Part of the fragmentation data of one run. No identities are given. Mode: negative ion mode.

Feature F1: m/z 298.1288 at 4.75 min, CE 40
mz,intensity
79.9561,46
87.9245,39
103.9190,100
129.0545,44
179.9358,88
181.8979,43
188.7737,38
188.7982,40
202.7723,38
212.8985,42
224.7744,68
224.7961,69
279.8584,49
293.2848,48

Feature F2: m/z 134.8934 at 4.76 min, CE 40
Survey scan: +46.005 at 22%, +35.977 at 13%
mz,intensity
99.9246,5
134.8935,100

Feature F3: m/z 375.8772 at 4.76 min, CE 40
mz,intensity
103.9187,42
128.0337,62
150.0406,54
181.8967,62
183.9118,100
313.3250,41

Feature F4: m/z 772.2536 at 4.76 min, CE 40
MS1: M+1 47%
mz,intensity
53.8927,38
110.9866,44
128.0343,97
168.0275,100
228.7810,48
297.0710,69
359.1877,52
613.2283,47
754.2406,49

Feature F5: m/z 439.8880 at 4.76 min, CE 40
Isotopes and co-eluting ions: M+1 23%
mz,intensity
68.4965,15
115.5271,15
176.4749,14
219.3365,24
219.3615,100
235.9265,22
280.4501,16
357.8871,19

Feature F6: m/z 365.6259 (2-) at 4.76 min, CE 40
mz,intensity
53.0261,19
59.7009,20
71.8691,17
82.2736,25
87.9241,35
96.0192,25
103.9193,57
128.0345,85
146.9604,39
174.9557,100
177.3897,21
179.9359,22
219.9171,40
219.9442,92
235.9266,46
297.9030,35
365.6281,53
481.1293,25

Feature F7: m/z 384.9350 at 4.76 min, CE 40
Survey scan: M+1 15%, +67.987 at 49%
mz,intensity
50.6697,16
71.3227,14
87.6404,15
95.4202,14
96.4747,14
96.4827,12
112.9843,36
186.4780,14
219.4860,100

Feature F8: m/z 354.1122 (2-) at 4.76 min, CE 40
mz,intensity
53.0082,24
73.9564,25
102.9477,33
105.9347,23
122.0714,25
128.0342,42
146.9372,29
147.1333,24
183.9115,94
224.7682,32
224.7906,58
239.9024,100
257.9130,58
290.5867,26
292.4615,23
357.7465,25
363.2413,25
539.8990,25

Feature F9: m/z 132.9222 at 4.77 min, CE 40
mz,intensity
100.9322,4
107.0351,4
115.9194,100
116.9194,10
132.9221,11

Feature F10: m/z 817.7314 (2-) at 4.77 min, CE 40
mz,intensity
113.0229,6
140.0105,40
161.0436,6
182.0219,19
219.9722,6
219.9985,16
221.0653,11
242.0421,13
383.1207,6
627.6802,6
636.6882,11
657.6927,24
658.1938,12
668.1797,14
708.7144,6
758.7237,8
767.7222,100
767.8729,7
768.2225,37
808.7277,10
817.7282,72
992.2825,6

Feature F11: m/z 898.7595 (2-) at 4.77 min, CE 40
mz,intensity
128.0342,7
140.0101,41
161.0444,9
182.0218,8
221.0658,9
221.2471,27
242.0422,16
254.0381,7
350.5049,7
383.1150,10
501.8373,7
506.1328,10
650.1808,8
668.1819,10
716.0190,7
738.7207,32
739.2187,14
848.7488,89
849.2487,33
890.2608,9
898.7595,100
1136.3215,10

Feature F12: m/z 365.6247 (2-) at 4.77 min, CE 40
mz,intensity
51.9069,27
73.1804,23
85.5309,28
87.9240,47
103.9189,76
123.2777,21
128.0340,76
135.7405,28
146.0456,26
146.9600,40
164.8232,22
174.9552,100
179.9354,28
221.8110,44
221.8360,72
228.1853,27
229.9125,27
235.9256,40
297.9012,41
365.6235,26
400.5098,26
474.1587,31

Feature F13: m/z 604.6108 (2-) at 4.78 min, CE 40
mz,intensity
92.6572,9
96.9687,18
107.0353,12
107.5077,9
111.0188,39
128.0345,25
134.0459,67
138.0664,14
140.3506,9
146.0455,17
158.9260,9
211.0008,21
218.6416,86
233.0689,9
251.6083,10
270.8214,10
332.0688,15
395.0976,12
604.6121,100
826.4499,11
881.3834,10
964.9068,11

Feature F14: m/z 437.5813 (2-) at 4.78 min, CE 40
mz,intensity
68.4006,21
78.9579,42
90.9736,15
93.3132,16
110.0344,39
111.0193,21
134.0454,26
188.2236,17
212.5346,14
220.2908,100
269.2111,39
437.5784,37
538.7666,20

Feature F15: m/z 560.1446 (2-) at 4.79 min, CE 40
mz,intensity
78.9577,68
88.0389,5
96.9683,13
111.0185,10
128.0342,6
129.0650,3
158.9243,30
176.9344,5
217.8177,12
238.1195,3
272.1250,3
272.9566,9
305.0166,5
323.0280,6
371.1555,5
384.9832,7
402.9938,18
532.2238,5
551.1379,6
560.1443,100
717.2961,8

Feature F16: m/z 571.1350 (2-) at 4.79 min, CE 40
mz,intensity
82.1204,4
96.9685,15
108.9242,4
111.0187,11
128.0344,4
133.0151,4
134.0459,41
150.0402,10
158.9245,12
174.5359,4
192.9909,5
211.0011,12
221.5050,9
221.5316,11
272.9569,5
287.2911,4
395.7549,4
402.9965,8
571.1332,100
660.1119,5
739.2845,8
1047.4169,5

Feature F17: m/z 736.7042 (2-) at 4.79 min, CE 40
mz,intensity
113.0226,14
140.0105,64
182.0215,24
221.0659,14
242.0428,28
303.4600,8
383.1189,12
506.1278,10
546.6539,11
555.6611,20
576.6656,83
577.1691,16
668.1841,21
677.6938,9
686.6954,100
687.1951,34
695.3803,10
736.7023,75
830.2401,11
869.2753,10
992.2856,10
1154.3260,10

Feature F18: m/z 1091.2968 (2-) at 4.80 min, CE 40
mz,intensity
182.0212,14
217.7362,4
217.7614,22
221.0660,5
242.0431,15
268.0591,6
383.1191,4
565.3322,2
881.7615,3
967.9188,3
1032.2902,4
1041.2852,11
1041.7946,10
1073.2782,7
1073.7930,3
1082.2919,31
1082.7878,21
1083.3070,6
1091.2968,100
1638.4821,2
1640.4812,3
1922.5236,4

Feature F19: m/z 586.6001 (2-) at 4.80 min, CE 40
mz,intensity
94.0318,31
105.0060,34
111.0185,88
147.7747,33
150.0408,74
158.9238,44
172.3848,32
222.7551,35
230.8553,63
242.7133,40
247.4668,38
272.8632,38
303.4457,68
377.3355,38
413.9084,38
564.6072,100
586.6013,51
755.9114,38
1138.5215,41

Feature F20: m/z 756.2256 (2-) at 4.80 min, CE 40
mz,intensity
113.0228,26
161.0440,18
179.0555,15
221.0661,28
303.4456,12
383.1183,49
463.1352,14
484.1420,16
535.1603,12
544.1620,36
545.1714,22
565.1678,67
565.6738,25
596.1879,20
616.1880,17
625.1954,12
646.1968,100
646.7000,41
696.2065,11
707.2275,18
756.2241,35
869.2917,12

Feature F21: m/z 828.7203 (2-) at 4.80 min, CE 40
mz,intensity
140.0103,28
147.1660,6
182.0215,17
217.9030,7
217.9283,68
242.0436,14
268.0591,11
392.5934,6
556.4631,6
668.6941,12
714.3112,7
718.6906,100
719.1940,24
768.6950,35
769.2100,21
819.7155,12
828.7124,42
1039.7821,7
1435.2949,8

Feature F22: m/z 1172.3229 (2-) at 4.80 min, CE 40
mz,intensity
182.0214,14
217.7368,6
217.7629,19
221.0666,3
242.0433,12
268.0580,5
383.1208,4
545.1743,3
932.2681,4
962.2770,6
1103.2711,4
1122.3112,13
1122.8186,8
1154.3264,9
1154.8163,6
1163.3180,43
1163.8081,27
1164.3018,4
1172.3239,100
1640.5294,3
1802.4982,3
2084.5554,3

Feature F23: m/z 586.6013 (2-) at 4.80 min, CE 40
mz,intensity
88.0388,31
111.0184,57
150.0410,80
190.3434,33
230.8542,47
272.7086,37
272.8663,41
298.6365,37
303.4593,64
402.9946,43
456.9159,70
564.6047,82
586.6027,100
695.4553,43
871.4355,39

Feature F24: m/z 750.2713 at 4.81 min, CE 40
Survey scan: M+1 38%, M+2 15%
mz,intensity
78.9579,21
128.0340,100
146.0448,34
295.2352,20
691.2498,18

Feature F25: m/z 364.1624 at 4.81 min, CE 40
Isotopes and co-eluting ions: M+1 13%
mz,intensity
110.0712,25
154.0611,50
212.9347,15
219.8071,100
313.1507,15
356.7664,14
364.1630,79

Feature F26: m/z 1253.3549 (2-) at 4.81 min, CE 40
mz,intensity
182.0211,10
191.3152,2
217.6732,12
217.7004,19
242.0434,10
303.4591,3
383.1186,3
395.4329,2
510.3593,3
782.7391,3
1043.3024,7
1184.3331,5
1193.3422,3
1203.3351,10
1203.8397,6
1235.3373,9
1235.8358,6
1244.3405,52
1244.8390,28
1245.3468,7
1253.3478,100

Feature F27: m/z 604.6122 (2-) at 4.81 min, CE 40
mz,intensity
89.8314,22
102.0545,22
111.0185,37
121.3274,23
128.0340,57
134.0463,100
146.0442,24
164.8823,22
202.8251,21
211.0005,28
221.5490,94
295.7154,21
418.1473,21
587.2654,24
604.6152,90
678.5762,23
1020.2211,30

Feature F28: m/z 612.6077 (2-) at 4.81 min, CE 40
mz,intensity
88.9073,11
89.3525,12
96.9681,36
111.0191,31
130.0235,13
131.7441,12
134.0462,100
167.8548,12
173.7763,12
211.0015,20
211.3587,11
218.6192,74
218.6464,30
279.5566,11
340.2191,13
415.7350,12
595.6837,15
612.6091,68
1161.0181,15

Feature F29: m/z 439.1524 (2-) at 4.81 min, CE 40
mz,intensity
74.1035,6
78.9578,29
96.9685,9
111.0187,100
128.0342,17
134.0454,28
135.0491,5
159.7907,7
211.0012,13
221.1573,17
273.8089,7
430.1488,12
514.9592,7
774.2224,6

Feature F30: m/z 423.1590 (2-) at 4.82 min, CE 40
mz,intensity
62.4450,22
63.3932,19
109.5053,24
128.0343,65
144.5094,21
146.0446,27
182.7006,23
220.5056,100
227.2022,28
242.3320,21
365.6937,23
374.6423,40
374.7374,26
401.6856,22

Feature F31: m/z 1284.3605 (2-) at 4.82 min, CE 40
mz,intensity
182.0216,45
217.7637,77
221.0652,20
242.0426,21
268.0598,24
383.1196,20
1123.8308,31
1153.3069,22
1173.8311,29
1174.8251,22
1223.8356,22
1224.3325,20
1224.8495,27
1233.8605,63
1234.3534,75
1234.8517,26
1265.8328,70
1266.3247,63
1266.8248,20
1274.8383,65
1275.3446,31
1284.3602,100

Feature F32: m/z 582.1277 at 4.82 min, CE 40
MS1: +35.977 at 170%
mz,intensity
73.0672,25
78.9579,100
195.8288,25
217.7941,31
224.7800,59
224.8034,43
514.1148,27
582.1310,34

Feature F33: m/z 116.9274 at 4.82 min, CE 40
mz,intensity
73.0282,1
99.9245,17
100.9247,1
116.9276,100

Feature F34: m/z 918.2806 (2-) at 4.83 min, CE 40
mz,intensity
131.0337,8
161.0443,15
179.0550,10
221.0661,22
383.1190,31
545.1722,19
646.1955,8
697.2128,11
706.2168,9
707.2253,14
727.2233,43
727.7209,17
758.2419,16
778.2394,10
787.2413,8
808.2498,92
808.7487,34
858.2584,15
859.2667,9
869.2779,12
909.2752,13
918.2819,100

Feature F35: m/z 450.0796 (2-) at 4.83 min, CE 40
mz,intensity
65.7619,4
66.2397,5
78.9578,35
96.9682,11
106.9211,5
111.0187,76
134.0459,100
149.6140,4
191.1684,4
192.9910,4
211.0011,7
223.2839,9
253.2169,8
328.2587,4
346.0565,5
450.0838,13
595.1440,5

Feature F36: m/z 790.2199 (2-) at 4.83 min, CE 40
mz,intensity
113.0229,12
117.0179,6
139.0008,8
153.0161,10
181.0106,14
221.0660,5
222.9995,4
223.0208,5
225.0375,5
243.0479,16
383.1179,6
387.0909,7
405.0963,5
549.1520,4
567.1514,6
626.1672,39
626.6730,11
657.1861,30
657.6890,13
707.1962,100
707.6966,43

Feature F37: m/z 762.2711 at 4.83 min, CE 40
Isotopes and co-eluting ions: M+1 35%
mz,intensity
78.9575,59
97.0271,18
118.0301,22
128.0342,100
129.8792,21
218.7525,69
222.0465,18
333.0667,19
430.1128,22
456.1117,21
566.7795,23
718.2958,27

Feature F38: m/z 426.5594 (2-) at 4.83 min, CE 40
mz,intensity
78.9578,26
87.5536,8
111.0189,54
159.0459,8
181.3698,8
217.7234,12
217.7453,100
618.4385,10
649.5194,8
762.0212,9

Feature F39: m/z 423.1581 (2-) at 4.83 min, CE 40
mz,intensity
78.9581,11
128.0342,15
160.5249,9
203.4936,11
218.2427,16
218.2679,100
302.9312,10
374.6436,14
409.7000,10
557.3035,12
818.7610,13

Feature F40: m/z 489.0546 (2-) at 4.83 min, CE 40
mz,intensity
78.9576,90
106.4516,54
111.0181,63
134.0465,87
150.0413,96
218.2125,60
218.2600,100
224.7835,87
224.8061,67
310.5378,58
363.1268,69
460.3729,60

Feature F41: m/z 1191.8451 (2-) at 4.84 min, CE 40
mz,intensity
182.0212,13
217.7259,7
221.0658,14
242.0429,7
268.0591,5
383.1182,16
545.1713,9
668.1792,5
707.2246,6
830.2352,5
1091.8278,28
1092.3279,15
1132.8375,12
1133.3263,9
1141.8386,73
1142.3282,45
1142.8060,10
1154.3351,5
1182.8444,26
1183.3337,18
1191.8480,100
1316.3888,5

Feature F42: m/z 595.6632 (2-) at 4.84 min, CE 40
mz,intensity
88.0387,4
96.9683,10
111.0187,8
127.0498,3
128.0335,4
134.0459,61
158.9241,26
176.9345,4
192.9893,4
272.9569,12
305.0167,3
323.0270,3
328.0441,4
384.9839,5
402.9938,12
442.1924,5
515.1620,4
586.6583,5
595.6631,100
603.2623,5
788.3326,5

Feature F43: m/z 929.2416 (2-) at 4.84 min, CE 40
mz,intensity
140.0105,56
182.0212,14
221.0655,4
242.0428,12
268.0583,4
383.1183,6
719.1989,3
788.2181,7
819.2419,9
819.7444,4
829.2220,4
869.2476,18
869.7501,7
870.2361,7
879.2343,31
879.7335,15
911.2340,6
911.7294,4
920.2368,26
920.7413,14
929.2426,100
1316.3948,8

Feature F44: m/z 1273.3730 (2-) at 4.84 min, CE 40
mz,intensity
182.0211,13
221.0658,16
242.0432,8
383.1190,18
545.1710,11
668.1779,7
707.2252,6
830.2376,6
1154.3379,6
1172.8583,25
1173.3446,17
1173.8436,7
1203.8479,5
1213.8613,13
1214.3500,10
1222.8635,72
1223.3662,55
1223.8538,25
1263.8634,31
1264.3691,28
1264.8557,12
1273.3733,100

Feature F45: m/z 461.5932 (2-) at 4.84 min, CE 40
mz,intensity
78.9578,20
96.9680,8
134.0460,100
218.2829,25
218.3100,8
346.0543,4
461.5935,19
595.1471,6

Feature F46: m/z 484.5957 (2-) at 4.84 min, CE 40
mz,intensity
67.5698,6
75.6231,7
78.9577,34
96.9683,13
114.2202,9
131.7056,7
134.0461,88
150.0411,16
164.0564,41
211.0010,17
217.5378,100
303.4519,11
336.0423,14
344.0367,7
371.2802,7
403.4883,6
484.5977,47

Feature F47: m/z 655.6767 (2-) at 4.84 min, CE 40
mz,intensity
99.0074,77
101.0228,23
113.0230,21
140.0108,75
182.0217,20
242.0434,23
303.4322,14
303.4659,15
383.1176,11
465.6290,19
474.6349,38
475.1327,16
495.6378,100
496.1425,29
506.1274,18
605.6678,95
606.1752,30
646.6728,17
655.6785,79
668.1813,27
830.2330,17
992.2851,17

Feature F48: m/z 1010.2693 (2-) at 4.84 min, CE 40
mz,intensity
140.0105,43
182.0211,11
221.0656,4
242.0427,9
268.0587,4
383.1185,4
545.1718,3
770.2068,4
800.2241,6
869.2449,6
900.2669,10
950.2783,15
950.7762,10
951.2543,6
960.2620,22
960.7589,12
992.2592,7
1001.2672,27
1001.7648,17
1002.2624,5
1010.2693,100
1478.4429,6

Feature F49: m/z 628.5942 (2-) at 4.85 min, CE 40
mz,intensity
96.9679,33
107.0345,10
111.0185,36
134.0460,100
140.0097,15
154.0611,42
158.9233,15
174.9787,10
179.1690,11
186.0330,76
211.0004,37
222.5136,22
222.5356,20
280.0039,10
305.0193,14
478.3894,13
535.0742,30
535.5712,16
550.4260,14
628.5939,98
1071.1412,11
1145.8132,14

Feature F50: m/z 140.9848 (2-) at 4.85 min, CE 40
mz,intensity
59.0904,12
60.0378,14
74.7531,14
84.8891,14
96.9587,49
96.9858,14
98.0232,15
100.0387,21
114.9241,13
140.9852,100
228.2655,17
239.0014,14
279.1762,16

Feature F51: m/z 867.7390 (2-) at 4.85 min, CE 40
mz,intensity
140.0106,44
161.0445,6
182.0214,17
217.6413,5
221.0660,9
242.0429,12
383.1191,11
506.1281,9
545.1707,5
650.1703,6
657.6926,15
668.1810,18
758.7155,6
767.7224,58
768.2239,18
808.7247,8
817.7309,100
818.2310,40
818.7295,6
858.7299,9
867.7385,95
992.2872,11

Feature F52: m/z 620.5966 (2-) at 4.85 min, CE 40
mz,intensity
96.9684,23
110.0344,6
111.0186,34
128.0341,9
134.0459,82
135.0497,4
158.9244,10
170.0383,31
174.9784,5
192.9893,7
211.0006,18
272.9563,5
303.4407,6
304.0329,4
305.0175,5
328.0449,3
469.0528,7
535.0723,8
553.0663,7
620.5967,100
696.3499,3

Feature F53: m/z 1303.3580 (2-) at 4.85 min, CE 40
mz,intensity
182.0212,17
218.1843,10
221.0652,5
242.0429,22
268.0590,6
383.1182,7
545.1725,4
1013.2922,4
1043.3099,5
1244.3420,9
1244.8452,5
1253.3511,12
1253.8358,7
1285.3436,30
1285.8456,16
1286.3422,4
1294.3518,82
1294.8561,57
1295.3418,10
1303.3560,100
1964.5909,4
2346.6577,4

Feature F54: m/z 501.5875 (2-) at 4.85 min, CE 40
mz,intensity
78.9577,84
96.9683,33
110.0347,47
111.0188,92
130.4611,10
134.0459,100
155.4915,10
177.7066,11
211.0006,40
217.0471,30
217.0839,69
261.0736,56
284.4481,13
303.4530,18
395.6110,11
437.0616,10
443.5626,11
446.0642,16
473.0816,12
501.5860,50
742.1114,24
792.6555,10

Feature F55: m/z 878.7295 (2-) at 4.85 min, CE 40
mz,intensity
140.0105,56
182.0214,21
221.0650,10
242.0431,19
268.0586,18
348.0458,17
528.1094,7
690.1628,10
718.6907,87
719.1909,31
768.6997,57
769.1944,19
818.7068,30
819.2042,11
819.7137,30
820.2158,8
828.7212,100
829.2214,34
869.7183,19
870.2206,11
878.7274,98
1153.3251,8

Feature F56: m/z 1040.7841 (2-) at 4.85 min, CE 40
mz,intensity
182.0215,27
221.0658,14
242.0427,18
268.0591,19
348.0452,16
383.1200,14
880.7460,51
881.2486,27
930.7515,39
931.2537,19
980.7610,26
981.2620,17
981.7665,34
982.2681,16
990.7741,73
991.2753,52
991.7721,16
1022.7470,12
1023.2484,11
1031.7714,33
1032.2742,24
1040.7798,100

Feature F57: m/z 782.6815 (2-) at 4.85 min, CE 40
mz,intensity
171.9452,17
172.9529,17
274.9848,14
591.6288,12
598.0815,12
601.6442,16
622.6440,47
623.1481,22
651.6491,22
672.6531,100
673.1538,49
722.6620,49
723.1685,31
723.6682,35
732.6777,63
733.1755,22
773.6714,30
774.1748,18
782.6791,99
922.1955,37
1084.2430,27
1085.2285,12

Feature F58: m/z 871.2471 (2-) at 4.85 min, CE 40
mz,intensity
139.0002,5
153.0163,5
181.0107,8
221.0648,9
225.0373,8
243.0482,13
383.1218,5
387.0915,6
405.0992,7
549.1439,4
707.1963,36
707.7000,12
738.2127,34
738.7137,11
788.2222,100
788.7238,39
789.2308,6
820.7465,4

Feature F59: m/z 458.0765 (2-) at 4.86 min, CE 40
mz,intensity
78.9579,33
81.7970,11
88.7453,9
111.0186,66
133.6531,14
134.0461,42
144.3543,11
152.7188,9
165.8740,11
218.1048,100
218.1309,21
648.1891,10

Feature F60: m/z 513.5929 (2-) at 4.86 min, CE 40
mz,intensity
78.9578,32
96.9683,15
107.0350,4
111.0187,50
134.0460,100
174.0411,6
211.0005,22
217.0469,17
217.0834,37
261.0739,39
346.0549,8
419.0492,10
473.0828,4
513.5923,22
766.1156,9

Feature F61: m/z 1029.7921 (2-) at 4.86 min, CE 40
mz,intensity
161.0443,7
182.0213,16
221.0659,13
242.0427,10
383.1187,16
506.1278,6
545.1711,9
668.1816,9
819.7462,12
920.7687,6
929.7754,47
930.2746,24
970.7788,14
971.2748,8
979.7842,97
980.2827,62
980.7787,12
992.2861,8
1020.7859,19
1021.2881,13
1029.7914,100
1154.3373,7

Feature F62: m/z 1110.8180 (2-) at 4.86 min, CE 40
mz,intensity
161.0444,7
182.0213,12
221.0659,12
242.0428,8
383.1190,14
506.1273,6
545.1718,7
668.1797,7
707.2250,6
830.2335,6
900.7737,7
992.2862,7
1010.8011,35
1011.3015,19
1051.8044,11
1052.3058,8
1060.8093,84
1061.3099,50
1061.8077,13
1101.8115,21
1102.3105,14
1110.8192,100

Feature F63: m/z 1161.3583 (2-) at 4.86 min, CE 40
mz,intensity
161.0443,13
179.0548,7
221.0658,28
383.1188,38
527.1593,6
545.1714,20
707.2251,14
869.2795,9
940.2916,6
970.3031,26
970.8026,18
1001.3232,8
1001.8210,6
1021.3183,8
1051.3285,58
1051.8287,30
1052.3292,8
1101.3402,10
1101.8328,9
1152.3550,16
1152.8481,9
1161.3601,100

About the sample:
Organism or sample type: Edwardsiella tarda
MS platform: Agilent 6470A
Run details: material: Bacterial cells; medium: M9 minimal medium; treatment: control (no arginine); strain: ATCC 15947; time: 5 h; chromatography: Normal phase; Agilent ZORBAX Eclipse Plus C18 (100 x 2.1 mm, 3.5 µm)
Title: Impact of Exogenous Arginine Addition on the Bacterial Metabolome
